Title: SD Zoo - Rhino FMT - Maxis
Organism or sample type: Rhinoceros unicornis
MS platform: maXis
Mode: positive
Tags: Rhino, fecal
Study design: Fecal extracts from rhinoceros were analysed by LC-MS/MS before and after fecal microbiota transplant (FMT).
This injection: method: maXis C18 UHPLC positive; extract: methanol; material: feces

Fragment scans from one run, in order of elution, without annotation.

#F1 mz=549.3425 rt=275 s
300.184;999,
299.176;534,
549.344;461,
301.188;184,
425.264;127,
424.261;114,
426.272;51

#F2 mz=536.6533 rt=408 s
536.651;999,
534.988;168,
123.043;160,
407.208;156,
199.095;114,
534.650;113,
137.059;108,
534.349;106,
177.112;103,
139.075;101,
237.111;99,
223.104;98,
210.123;95,
496.257;86

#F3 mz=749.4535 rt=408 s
749.455;999,
247.212;48,
133.087;48,
177.114;44,
291.237;42,
746.456;26,
746.937;25,
223.100;25,
89.060;24,
451.238;22,
147.084;22,
197.072;19,
683.926;17,
166.092;17,
137.059;16,
199.129;16,
175.096;16,
157.088;15,
578.942;15,
683.403;14

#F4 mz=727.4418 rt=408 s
727.441;999,
133.088;60,
247.209;50,
177.114;25,
311.149;21,
725.409;17,
724.490;16,
291.235;15,
212.104;14,
407.204;14,
123.046;14,
188.100;14,
147.087;14,
175.030;13,
351.140;13,
265.170;13,
152.047;12,
327.141;12,
124.084;12,
724.933;11,
139.076;11,
295.154;11,
97.066;10,
207.108;10,
345.157;10

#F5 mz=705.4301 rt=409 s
705.428;999,
133.089;35,
177.114;33,
247.207;24,
165.092;23,
291.235;21,
407.209;19,
89.062;17,
121.065;15,
662.356;13,
144.080;12,
451.239;12,
166.092;12,
87.050;11,
657.372;11,
702.414;10,
417.243;10,
703.422;9,
135.082;9,
210.120;9,
581.323;9,
127.081;8,
188.104;8,
221.137;8,
435.227;8,
463.258;8

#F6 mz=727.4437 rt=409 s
727.443;999,
291.234;37,
247.208;30,
724.438;28,
133.089;27,
177.115;22,
89.063;19,
123.044;16,
684.878;16,
317.251;15,
407.206;15,
165.088;13,
237.115;12,
144.078;11,
725.478;10,
124.081;10,
281.108;10,
295.114;10,
85.104;10,
255.135;10,
451.241;10,
121.067;9,
349.170;9,
676.863;9

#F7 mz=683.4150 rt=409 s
683.415;999,
680.907;23,
89.063;23,
640.863;20,
451.241;19,
177.112;19,
133.088;19,
247.206;17,
121.066;17,
197.080;16,
680.459;16,
165.089;14,
495.262;14,
209.082;13,
680.406;12,
641.369;11,
193.087;9,
221.122;9,
307.152;9,
397.182;9,
144.075;9,
611.351;8,
82.951;8,
102.066;8,
654.364;8,
681.445;8,
295.165;8,
124.082;8,
391.218;8

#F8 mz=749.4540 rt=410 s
749.453;999,
133.089;53,
291.235;38,
683.412;38,
144.083;37,
451.232;35,
177.118;28,
247.208;27,
165.094;25,
188.107;20,
746.457;19,
691.392;19,
279.156;18,
233.091;18,
267.154;17,
276.164;17,
89.060;16,
163.082;16,
210.115;16

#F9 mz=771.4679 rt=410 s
771.471;999,
291.235;53,
115.077;46,
177.113;44,
768.952;44,
295.152;42,
131.072;41,
133.086;32,
181.084;32,
595.360;32,
327.148;30,
539.281;29

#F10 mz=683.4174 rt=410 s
683.414;999,
247.208;25,
640.358;18,
133.091;17,
680.913;16,
89.061;13,
177.112;13,
166.092;13,
123.043;13,
121.066;13,
80.056;12,
291.239;12,
117.094;11,
367.181;11,
495.262;10,
407.201;9,
147.083;9,
265.085;9,
327.149;9,
137.061;9,
403.203;9,
680.405;8,
640.872;8,
681.419;8,
225.024;8,
253.110;8,
188.107;7,
283.125;7

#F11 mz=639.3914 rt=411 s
639.389;999,
133.088;41,
637.398;18,
247.206;18,
573.360;16,
237.112;16,
636.381;14,
596.339;12,
495.262;12,
451.238;11,
195.104;11,
123.044;11,
209.121;11,
89.064;10,
131.071;10,
153.023;10,
177.111;10,
253.106;9,
221.119;8,
137.057;8,
121.066;8,
199.081;7,
411.201;7

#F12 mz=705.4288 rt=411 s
705.428;999,
89.062;31,
133.087;23,
123.043;23,
144.080;22,
247.205;19,
329.156;18,
639.384;18,
702.389;16,
407.213;15,
703.435;14,
221.120;13,
451.241;13,
159.044;12,
181.085;12

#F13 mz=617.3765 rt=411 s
617.375;999,
540.012;231,
477.996;97,
558.023;66,
455.992;57,
413.983;49,
476.001;46,
393.978;45,
133.088;29,
331.958;29,
351.964;24,
121.065;22,
415.978;22,
329.959;21,
177.116;19,
247.210;19,
352.953;18,
495.261;18,
373.968;16,
395.969;15,
165.092;14,
245.939;13,
615.370;13,
290.009;13,
235.131;13,
181.083;13,
291.941;13,
478.995;13,
102.070;12,
204.982;11,
125.994;11,
416.962;11,
287.950;11,
363.187;11,
85.104;11,
292.235;10

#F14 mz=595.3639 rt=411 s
595.362;999,
133.090;44,
592.357;29,
123.042;25,
177.113;24,
237.114;18,
247.209;18,
166.092;17,
149.093;17,
121.067;17,
188.104;17,
323.151;16,
147.083;15,
89.062;14,
295.158;14,
195.104;13,
593.350;13,
144.078;12,
109.104;12,
139.009;12,
209.079;11,
592.414;11,
197.083;11,
371.164;10,
407.201;10,
124.084;10,
535.287;10

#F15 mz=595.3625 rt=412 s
595.361;999,
89.063;32,
592.352;26,
237.113;22,
121.067;21,
177.111;21,
247.206;20,
593.355;20,
163.074;18,
592.852;18,
123.039;13,
353.185;13,
309.135;13,
539.282;12,
133.089;12,
407.209;11,
111.084;10,
451.237;10,
395.229;10,
248.215;10,
147.083;10,
339.176;10

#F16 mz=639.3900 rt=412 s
639.388;999,
637.385;39,
247.206;32,
123.044;22,
177.118;22,
121.064;20,
137.059;20,
133.088;18,
181.086;18,
451.240;18,
89.061;18,
636.387;17,
295.160;17,
237.112;16

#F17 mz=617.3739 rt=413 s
617.376;999,
540.010;378,
477.995;191,
558.022;125,
476.002;71,
331.956;68,
415.977;66,
393.974;62,
351.968;58,
455.993;48,
413.980;44,
89.061;40,
287.953;39,
373.969;35,
289.944;32,
269.939;26,
133.088;26,
245.939;26,
237.112;25,
615.361;23,
353.958;22,
197.081;22,
247.216;22,
164.924;21,
248.988;21,
309.955;21,
372.957;20,
614.377;20,
285.950;19,
137.099;18,
311.144;18,
291.945;17,
99.999;17,
206.968;17,
596.036;17,
416.965;16

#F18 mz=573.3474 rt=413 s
573.347;999,
133.087;42,
177.114;38,
311.152;30,
571.349;25,
89.062;23,
197.077;23,
369.190;22,
193.118;21,
570.337;21,
80.056;20,
163.062;18,
570.841;18,
211.097;17,
119.087;16,
137.063;16

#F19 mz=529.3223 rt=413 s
529.320;999,
197.083;53,
181.086;51,
137.060;51,
123.044;49,
495.260;47,
526.308;40,
211.099;36,
133.087;35,
125.100;35,
523.267;34,
165.052;31,
121.067;29,
527.300;27,
526.817;26,
451.239;25

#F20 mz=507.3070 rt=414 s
507.309;999,
121.065;82,
123.083;72,
504.296;64,
349.208;59,
159.116;55,
505.292;55,
149.105;47,
157.020;47,
261.137;43,
177.113;42,
155.070;39,
444.237;37,
127.150;35,
193.080;34,
179.073;34

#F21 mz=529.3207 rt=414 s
529.322;999,
123.043;68,
527.327;56,
209.085;52,
526.812;50,
165.094;45,
181.083;45,
237.112;44,
165.056;43,
123.083;39,
193.084;33,
133.091;32,
137.061;31,
211.101;31,
299.161;31

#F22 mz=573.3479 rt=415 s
573.347;999,
137.062;75,
197.082;75,
121.068;61,
311.149;56,
181.086;53,
193.089;43,
207.057;42,
235.134;39,
251.124;39,
570.327;38,
189.046;36,
291.233;36

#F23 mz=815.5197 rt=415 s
815.520;999,
97.068;8,
137.060;8,
251.125;8

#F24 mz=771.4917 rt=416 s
771.495;999,
137.060;12,
211.100;9,
209.081;8,
371.208;8,
197.079;8,
281.144;8,
255.125;7

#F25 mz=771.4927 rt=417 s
771.494;999,
123.044;10,
309.172;9,
407.210;8,
339.148;8,
255.125;8,
395.177;7

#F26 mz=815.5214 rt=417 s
815.522;999,
813.426;23,
123.043;18,
427.247;15,
123.082;14

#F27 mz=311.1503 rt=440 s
309.331;999,
181.086;106,
97.068;68,
183.068;62,
111.122;55

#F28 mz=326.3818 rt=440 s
326.383;999,
186.225;229,
187.228;31,
193.086;24,
121.063;20,
255.123;20,
109.070;17,
109.105;14

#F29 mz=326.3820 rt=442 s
326.383;999,
186.225;268,
187.228;36,
184.209;28,
123.045;18,
121.065;18,
77.008;17,
123.082;17,
267.124;16,
181.086;12,
157.022;12,
209.086;11,
121.100;11

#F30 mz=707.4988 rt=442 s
707.497;999,
197.081;45,
267.126;35,
295.147;32,
329.161;32,
165.088;30,
369.195;30,
333.171;28,
238.119;25,
357.158;25
